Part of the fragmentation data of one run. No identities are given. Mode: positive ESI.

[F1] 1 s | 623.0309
#MZ Abundance
289.937 12
292.920 15
331.957 19
332.931 14
393.969 28
413.973 25
415.967 17
455.983 20
476.998 11
477.987 31
540.007 75
541.009 24
558.020 26
623.030 100

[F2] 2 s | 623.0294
#MZ Abundance
289.942 14
329.960 15
351.962 14
352.946 12
393.967 26
413.982 15
415.971 27
455.989 14
475.994 17
477.989 44
540.003 100
541.018 12
558.013 25
623.030 96

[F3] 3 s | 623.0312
#MZ Abundance
125.993 13
185.944 15
351.958 13
370.953 12
393.969 23
413.977 22
415.973 18
455.989 24
475.990 28
477.989 48
540.006 98
541.003 22
558.016 41
623.030 100

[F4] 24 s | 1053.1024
#MZ Abundance
121.065 7
132.103 12
136.062 14
138.090 7
186.079 8
190.008 5
192.010 7
921.916 4
922.007 100
923.017 26
924.001 5

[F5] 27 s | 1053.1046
#MZ Abundance
132.102 9
136.062 4
205.066 5
205.100 5
220.036 5
385.147 6
490.191 6
627.948 6
922.010 100
923.010 28
924.013 14
924.304 4

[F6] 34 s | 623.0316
#MZ Abundance
204.973 11
289.950 11
331.952 20
353.953 12
393.970 18
413.983 16
455.990 24
475.991 22
477.987 30
540.005 77
541.002 22
558.017 33
558.083 12
623.031 100

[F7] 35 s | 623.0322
#MZ Abundance
125.991 16
227.991 11
331.954 11
413.974 20
455.987 21
457.977 18
475.989 17
477.990 46
496.018 12
540.005 94
541.002 13
558.019 20
609.408 12
623.034 100

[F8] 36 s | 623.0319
#MZ Abundance
289.944 15
311.947 12
331.958 12
393.973 23
395.975 10
415.975 11
455.984 33
457.974 16
475.994 24
477.993 40
540.005 100
541.010 11
558.011 20
623.030 84

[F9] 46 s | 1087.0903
#MZ Abundance
120.083 5
166.085 35
167.100 7
188.065 6
541.135 7
917.126 7
922.010 100
923.010 27
924.004 8

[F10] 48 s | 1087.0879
#MZ Abundance
120.080 11
166.087 25
167.088 5
204.038 9
791.784 8
873.979 7
922.009 100
922.132 11
922.333 5
923.009 21
924.018 8

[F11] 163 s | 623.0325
#MZ Abundance
232.922 18
233.064 19
291.941 23
393.976 24
413.978 19
415.968 46
457.995 18
475.992 31
477.991 17
478.981 17
540.004 77
541.004 16
558.016 44
623.028 100

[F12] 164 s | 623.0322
#MZ Abundance
290.927 20
331.954 20
352.949 19
393.970 19
415.969 23
455.984 30
457.986 18
475.987 20
477.989 35
478.976 19
540.001 97
541.005 21
558.017 54
623.029 100

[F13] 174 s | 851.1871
#MZ Abundance
81.032 19
133.871 15
169.008 14
199.113 15
207.076 18
225.087 100
242.111 14
267.001 15
302.106 15
305.057 41
436.148 15
529.131 30
627.107 15
808.004 38

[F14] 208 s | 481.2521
#MZ Abundance
106.050 2
111.010 2
121.028 2
139.036 15
154.081 2
159.090 2
234.115 5
252.121 100
253.124 18
304.037 2
320.205 2
355.705 3
378.787 2
447.185 2

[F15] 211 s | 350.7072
#MZ Abundance
114.038 21
115.042 13
123.118 12
142.034 8
159.064 6
160.043 100
161.045 17
162.053 6
191.084 15
195.088 5
202.108 27
216.124 15
239.092 6
245.148 6

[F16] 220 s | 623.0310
#MZ Abundance
231.098 21
331.948 12
393.967 14
415.974 20
420.262 15
455.988 17
475.990 40
477.987 33
478.992 14
519.998 15
540.006 69
541.012 16
558.017 24
623.027 100

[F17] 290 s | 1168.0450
#MZ Abundance
247.045 100
248.054 16
265.243 12
349.167 15
378.172 17
401.172 15
475.337 14
509.074 14
612.040 14
722.617 13
943.980 26
960.152 16
1098.894 14
1103.340 13

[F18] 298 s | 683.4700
#MZ Abundance
101.108 13
131.012 9
136.074 9
148.058 9
213.132 9
235.096 9
293.101 9
299.097 9
318.088 9
353.228 100
354.231 25
354.293 10
370.194 11
622.035 16

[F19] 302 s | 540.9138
#MZ Abundance
153.000 25
182.074 16
200.954 17
202.955 22
209.060 14
210.067 19
352.947 80
354.947 65
379.031 97
380.036 24
381.029 100
442.931 14
538.913 18
540.912 36

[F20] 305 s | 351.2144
#MZ Abundance
107.076 11
122.102 11
136.081 13
143.963 14
145.062 11
161.091 14
206.087 12
217.159 21
233.191 100
234.195 25
240.016 14
260.134 12
315.198 13
351.214 18

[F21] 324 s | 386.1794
#MZ Abundance
132.111 9
153.053 10
163.122 10
217.154 22
218.159 14
228.126 8
231.114 9
233.189 100
234.192 26
235.199 9
248.939 9
267.131 9
276.272 8
311.191 11

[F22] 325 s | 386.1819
#MZ Abundance
122.033 11
143.096 15
157.061 11
159.077 12
202.104 12
205.125 11
208.907 13
217.154 32
233.190 100
234.195 17
235.029 12
235.197 11
288.032 12
317.206 12

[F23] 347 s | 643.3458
#MZ Abundance
125.167 12
136.114 14
146.991 14
161.986 16
165.090 14
257.106 12
283.077 12
333.094 21
333.166 100
334.172 29
335.165 14
335.216 27
338.247 13
507.662 13

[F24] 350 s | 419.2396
#MZ Abundance
110.102 12
149.017 10
159.117 10
205.157 10
236.133 13
252.082 12
261.935 11
267.124 10
271.948 11
280.138 12
310.318 11
327.157 11
335.158 10
419.242 100

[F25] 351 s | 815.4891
#MZ Abundance
86.096 13
104.055 11
164.929 12
184.073 18
207.997 13
287.964 13
385.141 14
393.836 11
406.148 14
419.241 100
420.242 36
428.078 11
516.867 12
529.283 15

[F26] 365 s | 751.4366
#MZ Abundance
96.081 5
119.087 3
174.012 3
202.052 3
210.087 3
280.072 3
337.234 4
436.359 3
437.192 100
438.195 28
438.242 3
439.198 12
451.035 4
711.975 4

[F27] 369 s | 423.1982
#MZ Abundance
121.102 12
134.994 11
145.050 12
154.088 10
162.052 11
171.085 11
175.033 10
184.057 12
210.880 12
241.120 11
296.141 11
310.270 11
314.200 11
423.198 100

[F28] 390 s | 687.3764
#MZ Abundance
317.143 12
335.154 22
336.157 9
337.228 9
353.163 26
361.237 7
371.158 9
407.167 7
409.190 100
410.192 22
411.196 13
497.196 16
595.324 14
595.439 8

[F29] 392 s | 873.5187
#MZ Abundance
301.184 11
335.151 16
335.227 13
352.283 11
353.164 22
354.158 11
539.272 14
542.312 11
595.328 100
596.335 45
597.335 35
599.355 11
613.349 14
718.897 14

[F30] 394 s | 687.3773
#MZ Abundance
123.118 13
194.921 10
202.125 10
240.996 9
282.277 32
323.153 10
335.154 31
337.246 10
353.170 37
371.152 15
383.323 14
409.187 100
410.188 45
662.385 10

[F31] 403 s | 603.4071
#MZ Abundance
120.971 10
133.088 10
194.124 8
195.077 9
200.174 8
210.992 9
337.235 8
370.185 8
459.236 11
462.300 8
466.468 9
518.328 8
550.529 10
603.406 100

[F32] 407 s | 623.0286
#MZ Abundance
329.962 15
351.967 20
395.969 16
411.994 19
413.985 15
415.975 15
455.983 16
476.004 25
477.991 31
540.002 100
558.023 19
559.008 14
621.296 15
623.028 70

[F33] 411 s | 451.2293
#MZ Abundance
124.024 12
141.065 11
149.122 10
157.018 11
184.175 13
190.122 11
199.087 12
242.121 10
289.035 13
299.154 11
389.234 11
393.079 10
419.264 11
451.229 100

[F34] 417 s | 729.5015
#MZ Abundance
177.109 8
184.072 9
238.869 7
316.162 7
347.312 9
363.235 8
376.245 100
377.246 35
378.209 8
379.210 13
380.214 7
434.199 9
434.249 8
589.520 10

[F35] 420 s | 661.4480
#MZ Abundance
87.045 12
120.080 12
131.105 13
198.972 12
273.182 13
305.262 12
345.237 12
346.208 11
348.220 12
362.232 13
363.233 11
413.262 20
418.223 19
661.450 100

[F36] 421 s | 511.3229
#MZ Abundance
97.128 12
104.106 17
105.066 16
125.003 15
141.018 14
149.012 14
168.118 14
184.073 16
206.144 13
254.113 13
265.175 12
267.156 100
306.172 14
375.143 13

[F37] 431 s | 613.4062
#MZ Abundance
178.126 35
227.200 18
293.189 16
315.157 90
316.156 39
316.233 16
317.151 71
317.209 87
318.145 16
319.232 24
321.241 100
324.272 29
332.036 19
343.222 19

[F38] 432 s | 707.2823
#MZ Abundance
184.074 100
185.077 19
237.115 10
343.699 10
363.246 10
365.136 58
366.138 17
367.216 12
382.242 11
406.249 12
413.260 20
559.051 11
564.531 11
669.377 11

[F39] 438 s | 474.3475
#MZ Abundance
107.088 55
108.086 66
124.086 61
138.092 65
145.055 72
155.136 55
157.120 100
173.064 55
175.138 65
233.186 71
252.190 61
293.156 60
349.264 65
396.975 64

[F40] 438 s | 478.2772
#MZ Abundance
98.988 13
101.062 13
123.083 11
135.116 10
211.198 12
221.110 11
247.142 12
260.163 11
321.240 13
341.302 22
343.238 11
401.308 11
424.987 12
478.275 100

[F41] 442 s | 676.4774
#MZ Abundance
153.107 7
209.125 8
301.140 11
319.224 15
335.249 7
338.284 8
341.248 7
344.233 7
346.268 8
379.212 9
380.240 100
381.241 29
382.248 8
613.329 7

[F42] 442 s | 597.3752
#MZ Abundance
115.086 3
120.045 4
139.110 3
149.025 3
233.147 4
242.283 5
250.076 3
301.141 24
302.141 7
303.146 3
306.171 4
319.224 100
320.229 19
595.378 17

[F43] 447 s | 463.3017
#MZ Abundance
83.085 8
95.088 9
127.037 8
128.041 8
174.836 8
177.167 9
217.170 9
227.232 9
269.146 11
280.708 8
288.123 9
337.161 13
391.261 9
463.302 100

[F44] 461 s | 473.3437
#MZ Abundance
102.070 11
121.070 14
125.000 11
134.103 10
139.076 11
149.061 17
193.054 11
197.126 20
218.155 14
233.134 18
291.191 15
328.074 14
345.236 15
473.343 100

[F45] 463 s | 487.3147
#MZ Abundance
120.067 29
124.055 31
145.079 31
146.074 30
177.090 48
181.142 28
238.013 29
250.186 31
273.122 46
274.131 47
274.169 28
291.129 47
375.192 74
487.313 100

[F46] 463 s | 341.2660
#MZ Abundance
133.102 9
136.102 9
143.086 13
147.114 11
157.108 15
159.067 9
178.966 11
186.088 11
205.098 9
229.079 11
247.189 9
320.051 12
339.221 10
341.264 100

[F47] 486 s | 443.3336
#MZ Abundance
85.063 7
95.086 8
107.084 8
109.105 10
125.000 9
129.098 8
129.926 8
197.117 9
228.952 8
243.143 7
340.320 11
377.218 9
399.235 7
443.333 100

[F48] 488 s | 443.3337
#MZ Abundance
120.078 9
130.042 8
151.078 11
161.077 8
174.994 8
216.009 8
297.110 8
300.302 9
316.226 8
325.214 8
363.751 11
367.285 10
424.307 9
443.333 100

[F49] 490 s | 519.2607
#MZ Abundance
120.028 6
161.094 6
195.099 6
204.165 6
221.120 7
251.045 10
266.105 6
267.131 6
305.217 6
307.109 13
345.274 6
363.171 20
364.103 7
519.261 100

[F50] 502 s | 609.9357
#MZ Abundance
115.076 74
133.088 50
175.150 61
177.122 56
186.123 50
215.148 97
244.165 50
318.230 54
389.249 100
415.192 53
445.293 55
447.300 50
606.382 51
608.349 56

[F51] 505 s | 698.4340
#MZ Abundance
97.028 17
184.072 24
300.729 14
348.254 15
360.238 18
362.182 16
366.184 16
371.227 14
423.197 18
586.311 15
638.421 14
639.424 17
641.402 22
698.432 100

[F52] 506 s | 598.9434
#MZ Abundance
87.045 33
108.088 33
117.091 62
133.088 35
157.099 35
175.132 100
186.124 54
233.174 62
334.164 51
371.236 36
389.251 47
447.293 51
448.294 33
506.345 35

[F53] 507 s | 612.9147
#MZ Abundance
117.089 29
157.120 32
175.132 27
186.124 43
206.141 19
244.164 35
273.184 23
291.226 18
336.251 21
429.282 32
505.331 31
610.350 23
611.365 19
612.916 100

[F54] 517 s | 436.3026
#MZ Abundance
89.061 10
95.092 10
133.067 11
163.117 11
184.079 10
212.051 18
218.179 11
226.151 10
248.093 10
259.852 10
290.171 11
324.178 42
325.176 17
436.301 100

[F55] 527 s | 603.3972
#MZ Abundance
325.212 23
361.213 19
363.208 17
387.254 15
389.198 14
409.271 23
410.271 22
418.292 15
491.277 18
517.327 17
521.387 33
543.372 36
544.376 26
603.400 100

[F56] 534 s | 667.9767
#MZ Abundance
117.092 31
175.135 35
186.125 51
204.085 33
233.174 72
265.270 42
284.263 35
319.160 31
331.209 40
361.209 100
366.186 30
436.289 31
447.293 34
505.332 32

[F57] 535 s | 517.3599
#MZ Abundance
107.048 15
149.059 23
202.120 16
205.122 18
206.124 19
247.107 19
266.135 15
275.174 18
276.160 16
303.167 19
405.235 57
515.359 30
515.391 33
517.361 100

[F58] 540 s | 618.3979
#MZ Abundance
184.079 35
255.083 30
264.265 67
305.173 31
365.192 44
391.284 40
413.982 32
446.253 32
477.999 37
509.232 35
540.007 42
558.381 34
616.411 36
618.396 100

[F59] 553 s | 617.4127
#MZ Abundance
223.147 30
266.137 20
269.144 28
311.157 50
313.156 21
326.162 23
386.229 20
401.278 20
423.285 32
445.265 36
515.378 21
557.387 67
558.390 32
617.410 100

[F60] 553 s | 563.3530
#MZ Abundance
133.067 13
245.072 16
264.270 14
448.269 18
449.281 22
450.225 16
451.227 21
452.238 25
503.341 18
560.393 26
561.335 26
561.391 27
561.453 16
563.353 100

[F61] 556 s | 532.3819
#MZ Abundance
121.063 26
149.059 33
167.072 23
193.050 46
195.066 28
211.056 45
211.105 20
213.077 100
214.075 22
269.136 45
359.228 17
361.216 29
419.253 20
423.195 26

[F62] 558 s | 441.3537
#MZ Abundance
93.071 9
101.056 7
109.097 7
125.023 16
151.148 7
167.033 14
184.073 8
193.155 7
201.174 7
227.121 9
242.140 9
286.230 8
341.179 7
441.353 100

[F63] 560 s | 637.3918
#MZ Abundance
193.084 15
211.096 100
212.099 16
251.089 20
264.270 10
271.118 18
290.173 11
292.150 10
336.174 10
465.242 14
576.384 11
577.369 16
635.374 17
637.390 76

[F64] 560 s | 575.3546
#MZ Abundance
251.090 16
349.178 20
403.213 14
414.310 13
460.285 25
462.284 24
463.229 35
463.290 16
464.238 16
531.349 18
572.385 25
573.354 22
573.414 38
575.352 100

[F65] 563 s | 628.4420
#MZ Abundance
184.070 48
209.081 61
211.095 33
251.090 47
269.103 43
284.152 44
290.141 37
308.151 65
364.211 61
369.310 31
396.278 100
397.272 32
460.262 33
568.416 49

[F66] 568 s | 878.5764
#MZ Abundance
415.174 99
416.176 26
471.238 80
472.242 34
527.299 100
528.301 37
563.230 26
582.242 37
619.286 32
637.297 70
638.295 40
675.348 50
693.358 55
731.409 26

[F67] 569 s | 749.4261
#MZ Abundance
163.113 26
184.072 100
186.082 20
227.205 16
415.171 31
471.238 39
472.239 19
527.300 21
568.448 15
605.547 47
606.549 20
746.479 25
747.461 21
747.508 19

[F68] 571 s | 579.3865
#MZ Abundance
169.055 7
238.108 11
264.271 11
337.124 8
353.122 9
380.201 8
449.246 10
465.244 26
467.260 21
468.260 8
468.277 10
505.311 8
577.370 44
579.386 100

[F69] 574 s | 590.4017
#MZ Abundance
177.089 28
178.087 10
193.118 18
237.141 9
278.172 9
281.170 8
308.221 8
309.205 23
310.210 9
320.140 9
366.151 13
478.278 49
534.335 11
590.402 100

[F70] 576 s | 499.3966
#MZ Abundance
131.091 4
135.116 4
136.060 4
178.092 5
195.105 6
197.092 5
202.105 5
207.173 4
212.934 5
223.098 7
230.190 5
383.327 6
497.480 5
499.397 100

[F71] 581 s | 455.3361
#MZ Abundance
95.049 10
95.090 13
109.101 8
123.080 10
125.062 20
139.041 11
153.054 100
154.057 8
155.071 15
171.065 16
191.146 13
198.213 10
200.166 9
438.101 10

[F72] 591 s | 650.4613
#MZ Abundance
260.164 92
264.269 100
265.272 34
281.136 18
282.140 15
282.279 14
283.284 16
292.152 15
308.142 15
336.220 16
538.332 22
647.415 36
648.428 18
650.460 68

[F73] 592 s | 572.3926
#MZ Abundance
177.089 16
202.124 9
248.087 8
248.129 26
249.131 15
266.138 14
288.121 15
348.146 8
400.248 22
460.266 23
461.275 8
512.366 18
513.375 13
572.391 100

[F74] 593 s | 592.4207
#MZ Abundance
190.123 59
199.129 30
226.123 33
245.117 52
286.143 100
308.158 27
310.311 39
314.203 29
322.164 41
332.224 30
378.223 35
434.287 42
435.281 32
490.351 35

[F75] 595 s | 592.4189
#MZ Abundance
184.076 54
200.135 74
276.158 46
286.144 100
310.304 52
313.201 43
322.173 43
328.340 48
378.228 45
434.283 59
490.358 58
532.406 52
590.561 44
592.417 51

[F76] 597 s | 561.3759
#MZ Abundance
209.119 14
233.173 14
237.111 79
239.102 15
242.072 15
388.246 14
402.371 14
412.822 15
449.249 23
498.353 15
559.382 32
559.430 27
559.516 18
561.374 100

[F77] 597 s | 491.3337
#MZ Abundance
101.072 13
102.088 12
123.092 11
167.068 11
169.096 13
186.049 13
198.093 11
204.097 11
233.098 11
277.264 11
379.206 20
453.326 17
489.382 13
491.332 100

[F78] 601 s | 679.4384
#MZ Abundance
165.090 8
237.076 10
239.093 24
251.142 7
269.147 10
313.163 7
335.194 7
338.338 9
423.289 7
477.318 21
567.313 11
619.426 9
677.417 33
679.436 100

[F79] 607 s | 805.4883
#MZ Abundance
163.113 10
184.073 26
415.175 84
416.176 34
471.236 70
472.242 22
527.298 100
528.304 24
563.230 14
582.243 10
583.360 15
619.296 16
675.353 10
731.412 13

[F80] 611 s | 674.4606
#MZ Abundance
151.070 11
250.140 16
293.173 25
294.134 52
335.219 19
350.198 12
390.192 12
391.278 14
417.297 13
421.254 15
477.319 22
611.464 13
614.444 14
674.458 100

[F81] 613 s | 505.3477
#MZ Abundance
89.061 21
121.058 18
136.063 15
169.122 17
183.103 15
258.230 16
281.099 22
369.341 17
392.973 15
393.225 56
394.230 21
457.269 29
503.286 40
505.346 100

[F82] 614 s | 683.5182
#MZ Abundance
244.132 14
251.091 12
262.142 25
269.100 16
272.126 13
280.153 14
288.121 11
290.139 22
306.134 20
308.149 100
309.152 20
364.211 13
626.441 14
628.448 21

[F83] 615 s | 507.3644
#MZ Abundance
107.053 7
118.089 7
121.060 6
149.136 7
193.047 7
211.061 14
265.101 6
281.106 7
282.286 6
290.974 6
393.222 13
395.242 24
505.348 24
507.365 100

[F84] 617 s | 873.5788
#MZ Abundance
105.072 7
137.148 7
184.072 7
203.095 7
354.143 7
371.243 8
406.252 7
518.341 7
660.381 7
791.571 10
792.571 7
813.557 34
814.567 24
873.576 100

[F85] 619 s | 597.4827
#MZ Abundance
190.124 15
192.138 20
220.095 9
225.076 23
236.129 16
262.107 36
264.123 100
265.126 14
314.201 9
338.198 9
376.173 15
488.298 32
489.300 10
490.320 9

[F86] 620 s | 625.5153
#MZ Abundance
123.114 22
225.071 19
264.122 30
264.267 82
282.281 22
283.288 15
366.280 15
455.194 15
511.266 18
512.254 16
540.012 23
558.018 16
622.024 100
623.030 41

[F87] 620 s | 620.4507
#MZ Abundance
107.050 18
264.268 100
265.270 30
282.281 20
393.968 33
413.978 16
455.189 19
477.989 29
508.325 21
511.267 23
540.011 17
618.428 23
618.595 21
620.445 47

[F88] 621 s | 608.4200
#MZ Abundance
207.063 14
225.076 36
227.092 22
239.057 15
281.142 20
493.280 16
495.296 33
496.299 30
545.386 25
547.393 51
548.398 16
605.400 75
606.406 70
608.421 100

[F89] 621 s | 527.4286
#MZ Abundance
89.063 11
108.850 10
175.149 11
222.155 12
258.003 10
259.195 11
358.210 12
416.372 10
453.339 10
493.175 12
506.526 10
513.479 12
525.413 16
527.428 100

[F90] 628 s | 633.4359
#MZ Abundance
241.070 31
264.269 44
477.323 17
502.315 38
505.319 28
520.331 19
521.312 66
522.306 29
523.325 20
574.438 25
589.441 20
631.405 18
631.590 18
633.434 100

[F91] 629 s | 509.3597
#MZ Abundance
95.088 11
122.106 10
175.146 9
242.115 10
254.249 17
284.866 12
287.840 10
293.132 10
300.832 9
397.224 13
399.261 11
469.324 11
507.403 12
509.358 100

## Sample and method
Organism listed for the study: Homo sapiens
Instrument: maXis
Preparation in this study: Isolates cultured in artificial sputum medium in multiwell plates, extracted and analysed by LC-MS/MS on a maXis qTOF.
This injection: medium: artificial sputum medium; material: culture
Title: CF Strains ASM Media
